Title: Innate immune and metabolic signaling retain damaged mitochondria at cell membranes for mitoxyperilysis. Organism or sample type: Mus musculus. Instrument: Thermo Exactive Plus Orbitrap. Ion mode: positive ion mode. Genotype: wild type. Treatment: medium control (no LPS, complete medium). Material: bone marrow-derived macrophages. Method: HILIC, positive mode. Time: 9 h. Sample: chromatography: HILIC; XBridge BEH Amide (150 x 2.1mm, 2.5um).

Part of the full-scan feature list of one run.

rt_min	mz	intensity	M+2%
20.66	115.1229	2.2e5	-
20.70	551.3018	2.0e5	-
20.70	247.0932	1.9e5	-
20.74	173.9847	1.3e6	-
20.74	290.1450	7.2e5	-
20.74	188.1153	6.1e5	-
20.74	658.2366	3.9e5	-
20.74	111.9843	2.0e5	-
20.78	308.0902	7.0e5	-
20.78	108.0555	2.8e5	-
20.82	110.0712	1.1e6	-
20.82	345.0770	1.1e6	-
20.82	484.2757	9.2e5	-
20.82	262.0500	5.1e5	-
20.82	132.0767	3.8e5	-
20.82	129.1021	3.7e5	-
20.82	147.1127	3.0e5	-
20.82	111.0552	2.9e5	-
20.82	84.0807	2.1e5	-
20.86	242.6412	6.3e5	-
20.86	136.0617	5.4e5	-
20.86	170.0922	3.4e5	-
20.86	200.1391	3.3e5	-
20.86	240.1313	2.8e5	-
20.90	366.1383	1.1e6	-
20.90	784.2817	9.2e5	-
20.90	795.2726	2.2e5	-
20.94	262.1390	4.0e5	-
20.98	261.1550	2.4e6	-
20.98	124.0869	3.9e5	-
20.98	796.9040	2.0e5	-
21.02	454.2022	2.6e6	-
21.02	244.1650	3.5e5	-
21.02	476.1842	3.2e5	-
21.02	625.3591	2.0e5	-
21.06	828.0867	1.3e6	-
21.06	827.9194	1.0e6	-
21.06	828.4204	9.4e5	-
21.06	827.7520	4.6e5	-
21.06	831.7498	4.0e5	-
21.06	831.9175	3.8e5	-
21.06	885.8210	2.3e5	-
21.10	710.0752	4.3e5	-
21.14	440.1865	5.4e5	-
21.14	144.9820	3.0e5	-
21.14	742.1287	2.8e5	-
21.18	197.0006	1.9e6	-
21.18	215.0110	2.3e5	-
21.22	272.0169	6.5e5	38
21.26	312.1769	2.7e5	-
21.31	790.2396	4.4e5	-
21.31	790.0728	4.0e5	-
21.31	659.2603	2.8e5	-
21.35	315.2017	2.0e5	-
21.39	792.0737	3.6e5	-
21.39	865.3074	3.4e5	-
21.39	792.2410	3.1e5	-
21.39	792.4073	2.4e5	-
21.39	586.2806	2.4e5	-
21.43	308.6307	2.0e6	-
21.43	616.2538	2.0e6	-
21.43	204.0864	6.8e5	-
21.43	708.2530	4.2e5	-
21.43	222.0968	2.6e5	-
21.47	232.1399	2.0e6	-
21.47	892.2871	1.6e6	10
21.47	870.3048	1.2e6	9
21.47	239.1055	3.0e5	-
21.47	307.1490	2.0e5	-
21.51	602.2392	3.3e5	-
21.55	510.1933	2.0e5	-
21.55	699.2427	1.8e5	-
21.59	284.1709	2.6e5	-
21.63	226.1158	1.9e5	-
21.67	366.1384	6.6e5	-
21.67	528.1916	2.7e5	-
21.75	382.1809	3.8e5	-
21.75	301.1861	3.2e5	-
21.79	291.6392	2.1e5	-
21.83	146.1651	1.3e6	-
21.83	203.2227	5.9e5	-
21.83	129.1385	3.6e5	-
21.83	293.1699	2.8e5	-
21.87	186.0757	1.8e5	-
21.91	272.1710	8.0e5	-
21.95	154.9772	1.8e6	-
21.95	172.9878	4.9e5	-
21.95	141.9833	2.3e5	-
21.95	98.9612	2.0e5	-
21.99	244.1650	1.7e6	-
21.99	196.0037	5.7e5	-
21.99	250.0928	4.4e5	-
21.99	291.9751	1.9e5	-
22.03	478.7845	4.1e5	-
22.03	298.0960	3.0e5	-
22.03	282.1780	2.1e5	-
22.07	629.8028	4.9e5	-
22.07	289.9797	4.6e5	-
22.12	309.1647	4.4e5	-
22.12	846.1615	3.5e5	-
